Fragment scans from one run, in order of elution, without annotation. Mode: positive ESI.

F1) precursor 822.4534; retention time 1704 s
89.0603 [12]
109.0282 [30]
127.0320 [24]
145.0414 [12]
285.1320 [65]
286.1423 [19]
299.1477 [100]
300.1651 [19]
313.1678 [56]
314.1692 [35]
373.1877 [36]
387.1967 [67]
388.2136 [44]
401.2182 [79]
402.2084 [28]
403.2190 [13]
415.2240 [42]
416.2381 [22]
423.3151 [54]
424.3056 [14]
611.3736 [13]
822.4551 [53]

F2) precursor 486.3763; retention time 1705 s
105.0652 [9]
107.0643 [8]
121.0647 [18]
133.0861 [10]
145.1033 [9]
287.2219 [8]
291.2306 [77]
292.2384 [8]
295.2520 [9]
315.1994 [9]
317.2056 [62]
335.2564 [29]
336.2599 [10]
343.2199 [12]
349.2366 [17]
357.1497 [8]
453.2601 [100]
454.2747 [15]
469.3480 [32]
470.3454 [9]
471.3556 [8]
484.3069 [8]

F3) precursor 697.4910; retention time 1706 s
97.0888 [27]
129.1325 [26]
133.0824 [30]
185.0405 [26]
265.1671 [38]
265.7352 [27]
277.1233 [30]
296.1833 [28]
305.7490 [36]
349.7566 [27]
357.1370 [100]
358.1515 [35]
373.1181 [47]
421.2669 [29]
477.3193 [27]
507.3488 [30]
523.4792 [30]
534.3168 [28]
593.3495 [27]
680.4437 [35]
695.4632 [39]
697.4851 [69]

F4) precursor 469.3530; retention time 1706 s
95.0844 [49]
117.0659 [46]
119.1086 [48]
263.2354 [54]
283.1729 [94]
301.2754 [49]
303.2551 [41]
332.1397 [58]
333.2673 [44]
338.1558 [41]
355.2346 [39]
357.1425 [100]
377.2971 [40]
392.2631 [51]
409.1837 [42]
444.1287 [41]
445.1581 [47]
451.2532 [57]
451.3582 [62]
455.3377 [57]
466.5274 [52]
467.3766 [62]

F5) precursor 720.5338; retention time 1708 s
121.0909 [5]
279.1473 [6]
291.2219 [10]
313.2271 [6]
314.2395 [6]
316.2703 [5]
333.2352 [8]
354.1987 [5]
355.2464 [6]
411.3430 [5]
423.3138 [5]
426.2414 [4]
444.2664 [6]
569.4067 [17]
570.4045 [11]
627.4186 [6]
703.4860 [15]
704.4934 [8]
705.5016 [6]
717.4438 [8]
718.4701 [6]
720.5240 [100]

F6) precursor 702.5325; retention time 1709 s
109.0952 [7]
270.0266 [8]
281.1854 [5]
315.2849 [8]
327.2497 [5]
335.1675 [4]
357.1528 [5]
373.1227 [27]
373.2664 [5]
374.1211 [5]
375.1211 [11]
397.2329 [4]
472.4241 [5]
503.3114 [9]
504.2938 [5]
563.5079 [16]
565.5108 [33]
685.5101 [32]
686.4993 [15]
700.5447 [9]
700.7665 [5]
702.5319 [100]

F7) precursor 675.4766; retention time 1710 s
105.0718 [17]
133.0812 [35]
137.0966 [16]
285.2797 [18]
307.2370 [16]
309.1841 [15]
313.2105 [15]
329.2984 [29]
330.2132 [100]
331.2053 [19]
337.2105 [17]
351.2025 [14]
367.2632 [14]
381.2500 [16]
459.2701 [18]
486.3242 [16]
525.3693 [24]
535.4951 [15]
537.4854 [79]
645.3690 [14]
659.4721 [41]
673.5250 [17]

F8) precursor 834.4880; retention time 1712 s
105.0647 [100]
106.0719 [31]
123.1138 [37]
275.1061 [38]
307.1062 [33]
309.2690 [83]
310.2590 [40]
313.1570 [64]
315.1590 [31]
360.2267 [31]
388.1961 [94]
395.3122 [32]
401.2149 [47]
437.2798 [44]
439.4909 [36]
472.3674 [31]
490.8768 [31]
498.3139 [36]
505.2911 [37]
515.3589 [31]
537.5067 [66]
834.4996 [62]

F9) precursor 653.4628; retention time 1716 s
133.0850 [52]
285.2716 [100]
286.7207 [36]
295.6913 [36]
297.2265 [55]
309.7330 [28]
320.1630 [26]
328.2583 [25]
329.3061 [45]
331.2256 [35]
337.2586 [31]
353.2191 [49]
357.1350 [27]
397.2797 [26]
411.3195 [45]
450.1894 [28]
550.4455 [36]
636.4782 [36]
637.4956 [27]
644.9257 [33]
650.4079 [28]
651.4839 [39]

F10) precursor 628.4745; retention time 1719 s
395.3628 [29]
396.3648 [9]
413.3762 [100]
414.3779 [23]
431.3780 [11]
628.4658 [4]

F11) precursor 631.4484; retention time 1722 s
105.0673 [14]
255.2167 [6]
265.1593 [7]
285.2742 [12]
291.2244 [7]
309.1943 [16]
329.3066 [7]
353.2339 [9]
355.2122 [11]
395.3651 [43]
396.3622 [14]
397.2356 [9]
413.3751 [100]
414.3803 [73]
415.3762 [16]
431.3931 [6]
432.3909 [9]
481.3654 [12]
499.3570 [6]
615.4644 [9]
628.5213 [7]
629.4877 [12]

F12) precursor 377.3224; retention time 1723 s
91.0555 [28]
95.0833 [52]
105.0667 [28]
107.0788 [28]
111.1155 [100]
115.0435 [28]
117.0702 [41]
135.1160 [28]
210.1229 [24]
251.0539 [63]
252.0491 [24]
253.2144 [24]
255.2166 [25]
269.2883 [38]
273.1813 [72]
298.1153 [28]
317.3825 [22]
337.1573 [46]
345.1738 [27]
357.2704 [22]
359.1662 [27]
375.3576 [25]

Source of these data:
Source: Bacteria (unidentified marine isolate)
Instrument: micrOTOF-Q II
Study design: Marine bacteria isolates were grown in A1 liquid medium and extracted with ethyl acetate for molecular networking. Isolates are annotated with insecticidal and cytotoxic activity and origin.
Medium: A1 liquid medium
Material: bacterial culture extract
Insecticidal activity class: C
Method: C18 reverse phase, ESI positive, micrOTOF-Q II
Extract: ethyl acetate
Study: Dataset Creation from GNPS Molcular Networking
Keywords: Marine, Bacteria
Repository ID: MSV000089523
